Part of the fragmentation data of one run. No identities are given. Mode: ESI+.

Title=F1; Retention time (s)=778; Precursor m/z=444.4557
[97.068, 7]
[121.061, 6]
[124.094, 12]
[133.107, 12]
[135.073, 7]
[148.983, 12]
[174.093, 8]
[175.036, 6]
[177.016, 12]
[183.063, 13]
[204.169, 11]
[237.145, 11]
[259.087, 11]
[264.025, 4]
[287.316, 4]
[329.199, 15]
[368.023, 7]
[375.228, 9]
[379.348, 10]
[441.376, 7]
[442.191, 8]
[442.325, 7]
[442.409, 5]
[442.446, 15]
[444.456, 100]
END

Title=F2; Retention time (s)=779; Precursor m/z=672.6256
[121.065, 8]
[123.117, 10]
[124.083, 10]
[137.130, 9]
[141.163, 8]
[150.062, 10]
[152.075, 8]
[162.099, 7]
[164.090, 8]
[245.081, 11]
[264.269, 9]
[284.908, 8]
[289.145, 11]
[313.267, 8]
[313.291, 9]
[329.314, 8]
[338.285, 10]
[359.195, 8]
[397.149, 8]
[494.574, 12]
[538.588, 10]
[550.589, 9]
[617.513, 10]
[651.669, 8]
[669.717, 8]
[670.483, 9]
[670.555, 10]
[672.624, 100]
END

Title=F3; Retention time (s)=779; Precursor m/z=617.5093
[97.078, 10]
[108.080, 9]
[145.061, 12]
[148.980, 13]
[149.092, 9]
[209.164, 10]
[232.105, 11]
[234.118, 8]
[247.207, 12]
[252.264, 8]
[273.219, 12]
[279.089, 11]
[281.829, 9]
[282.280, 10]
[286.308, 8]
[291.223, 10]
[316.173, 9]
[323.303, 10]
[460.464, 10]
[482.511, 9]
[494.572, 16]
[495.567, 8]
[569.325, 11]
[580.545, 10]
[614.620, 10]
[615.278, 17]
[615.624, 9]
[617.513, 100]
END

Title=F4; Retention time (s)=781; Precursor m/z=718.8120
[124.083, 16]
[125.088, 14]
[149.077, 18]
[184.072, 15]
[193.014, 18]
[211.083, 18]
[236.989, 19]
[260.952, 16]
[265.249, 25]
[282.257, 25]
[308.287, 25]
[424.451, 15]
[436.291, 18]
[448.323, 18]
[482.527, 14]
[494.564, 57]
[496.564, 16]
[511.579, 16]
[575.499, 14]
[577.514, 57]
[578.520, 47]
[579.537, 14]
[591.485, 15]
[594.524, 18]
[606.561, 14]
[704.640, 17]
[716.664, 19]
[718.814, 100]
END

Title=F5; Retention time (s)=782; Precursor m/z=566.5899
[124.052, 5]
[181.081, 5]
[235.134, 5]
[241.277, 5]
[253.278, 5]
[254.283, 14]
[258.272, 6]
[264.263, 7]
[268.299, 9]
[273.085, 5]
[282.279, 10]
[282.314, 100]
[283.318, 16]
[284.316, 9]
[285.294, 10]
[286.306, 6]
[296.332, 8]
[300.289, 7]
[311.295, 18]
[464.521, 5]
[466.057, 5]
[510.559, 10]
[520.581, 74]
[521.584, 41]
[548.571, 18]
[549.573, 7]
[564.516, 44]
[564.606, 22]
END

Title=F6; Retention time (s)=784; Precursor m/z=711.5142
[118.089, 17]
[179.144, 12]
[181.032, 10]
[187.076, 14]
[200.161, 12]
[217.130, 15]
[239.096, 12]
[245.218, 11]
[280.263, 12]
[316.063, 10]
[322.271, 12]
[328.240, 11]
[339.288, 14]
[349.217, 10]
[401.308, 10]
[441.326, 10]
[482.524, 14]
[494.551, 16]
[495.553, 11]
[510.545, 17]
[564.389, 11]
[643.526, 100]
[644.532, 44]
[660.473, 10]
[689.747, 10]
[709.507, 14]
[709.597, 10]
[709.648, 24]
END

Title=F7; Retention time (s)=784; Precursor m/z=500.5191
[111.098, 6]
[116.076, 4]
[139.036, 5]
[192.181, 4]
[195.102, 5]
[226.252, 4]
[241.276, 4]
[242.251, 5]
[244.287, 4]
[245.252, 4]
[255.311, 4]
[259.308, 4]
[268.289, 4]
[270.309, 4]
[271.312, 4]
[274.308, 3]
[281.136, 5]
[311.345, 4]
[365.233, 4]
[409.212, 4]
[411.281, 5]
[414.173, 4]
[495.580, 4]
[496.302, 5]
[497.574, 100]
[498.402, 4]
[498.575, 33]
[500.520, 38]
END

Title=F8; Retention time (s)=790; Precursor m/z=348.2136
[91.057, 11]
[105.066, 10]
[124.084, 9]
[148.087, 72]
[149.109, 14]
[154.878, 9]
[162.047, 12]
[165.112, 15]
[166.087, 13]
[176.066, 11]
[184.165, 10]
[189.113, 12]
[205.079, 9]
[205.139, 9]
[206.137, 47]
[207.123, 11]
[212.101, 10]
[223.097, 9]
[225.113, 10]
[230.139, 100]
[230.226, 12]
[231.138, 19]
[235.092, 9]
[248.148, 26]
[270.153, 16]
[276.244, 11]
[282.725, 10]
[346.159, 12]
END

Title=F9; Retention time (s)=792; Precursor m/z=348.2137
[96.925, 13]
[116.068, 9]
[124.086, 21]
[125.090, 10]
[137.098, 9]
[148.086, 39]
[158.964, 12]
[161.117, 9]
[165.141, 10]
[166.098, 11]
[167.101, 11]
[176.062, 9]
[206.141, 42]
[207.145, 20]
[208.099, 10]
[218.078, 9]
[219.112, 9]
[223.097, 12]
[227.135, 9]
[230.138, 100]
[230.175, 9]
[231.137, 25]
[246.115, 9]
[248.151, 20]
[249.140, 10]
[272.084, 12]
[308.185, 12]
[321.157, 14]
END

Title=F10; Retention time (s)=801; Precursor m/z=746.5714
[104.066, 3]
[126.054, 3]
[176.839, 5]
[184.072, 100]
[185.074, 9]
[186.073, 3]
[198.054, 5]
[199.043, 4]
[204.087, 9]
[267.259, 6]
[285.019, 3]
[308.296, 9]
[330.983, 4]
[339.287, 9]
[366.136, 6]
[443.257, 4]
[447.158, 3]
[510.148, 3]
[547.533, 4]
[603.536, 5]
[604.534, 8]
[605.548, 22]
[606.548, 12]
[607.559, 4]
[608.580, 4]
[639.345, 3]
[675.914, 4]
[744.511, 3]
END

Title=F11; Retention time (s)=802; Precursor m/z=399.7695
[73.077, 12]
[137.137, 12]
[154.939, 12]
[155.006, 13]
[156.997, 12]
[184.073, 39]
[204.894, 13]
[213.026, 12]
[213.957, 14]
[214.919, 22]
[226.902, 12]
[228.978, 17]
[233.926, 12]
[240.108, 13]
[241.150, 12]
[242.061, 17]
[264.265, 18]
[273.177, 13]
[281.159, 12]
[288.057, 15]
[295.187, 37]
[313.202, 20]
[321.208, 52]
[327.164, 12]
[331.214, 15]
[339.218, 100]
[357.230, 19]
[378.268, 12]
END

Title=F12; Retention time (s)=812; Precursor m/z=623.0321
[144.007, 86]
[162.016, 95]
[179.024, 58]
[190.971, 81]
[209.978, 66]
[221.115, 73]
[248.917, 75]
[258.914, 81]
[279.030, 56]
[298.886, 64]
[308.985, 79]
[390.356, 82]
[396.377, 70]
[413.279, 66]
[448.096, 75]
[449.359, 60]
[450.920, 74]
[476.365, 73]
[477.998, 77]
[484.942, 86]
[506.429, 71]
[541.022, 69]
[558.021, 60]
[565.849, 69]
[579.526, 69]
[579.660, 77]
[583.889, 100]
[623.037, 96]
END

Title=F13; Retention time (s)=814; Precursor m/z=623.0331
[112.989, 38]
[163.975, 35]
[167.999, 38]
[212.141, 44]
[264.258, 49]
[276.988, 38]
[289.942, 47]
[295.190, 44]
[321.119, 39]
[331.945, 37]
[351.010, 40]
[380.828, 37]
[403.417, 45]
[421.965, 41]
[427.204, 36]
[442.985, 52]
[444.874, 36]
[447.932, 41]
[477.998, 73]
[478.989, 37]
[483.831, 35]
[484.903, 46]
[540.015, 94]
[541.004, 42]
[545.145, 38]
[552.214, 53]
[563.916, 37]
[623.030, 100]
END

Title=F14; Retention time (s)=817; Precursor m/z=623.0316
[214.916, 26]
[232.081, 22]
[325.824, 18]
[333.959, 19]
[351.952, 21]
[354.998, 26]
[371.988, 22]
[374.962, 24]
[388.434, 18]
[393.970, 20]
[396.947, 21]
[398.009, 18]
[408.818, 22]
[414.080, 22]
[444.174, 18]
[449.267, 24]
[451.900, 21]
[471.017, 18]
[476.920, 20]
[477.986, 21]
[478.989, 24]
[496.843, 23]
[522.953, 22]
[540.003, 36]
[541.910, 18]
[551.779, 27]
[578.947, 23]
[623.035, 100]
END

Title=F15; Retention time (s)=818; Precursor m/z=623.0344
[125.063, 31]
[186.074, 25]
[254.928, 30]
[321.996, 25]
[338.099, 27]
[351.155, 26]
[367.924, 37]
[369.149, 34]
[370.372, 29]
[371.099, 26]
[386.216, 27]
[411.955, 28]
[451.143, 31]
[455.830, 38]
[457.886, 34]
[464.251, 35]
[467.138, 28]
[475.827, 45]
[478.893, 42]
[479.977, 32]
[480.975, 26]
[540.007, 51]
[540.997, 34]
[541.096, 28]
[557.927, 27]
[558.033, 31]
[599.030, 44]
[623.035, 100]
END

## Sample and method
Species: Homo sapiens
Mass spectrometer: maXis
This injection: dose: pH 5; treatment: culture in medium at set pH; clinical group: cystic fibrosis; material: cystic fibrosis sputum
Data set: WinCF pH Experiment Dec 2015
Keywords: Cystic Fibrosis
Accession: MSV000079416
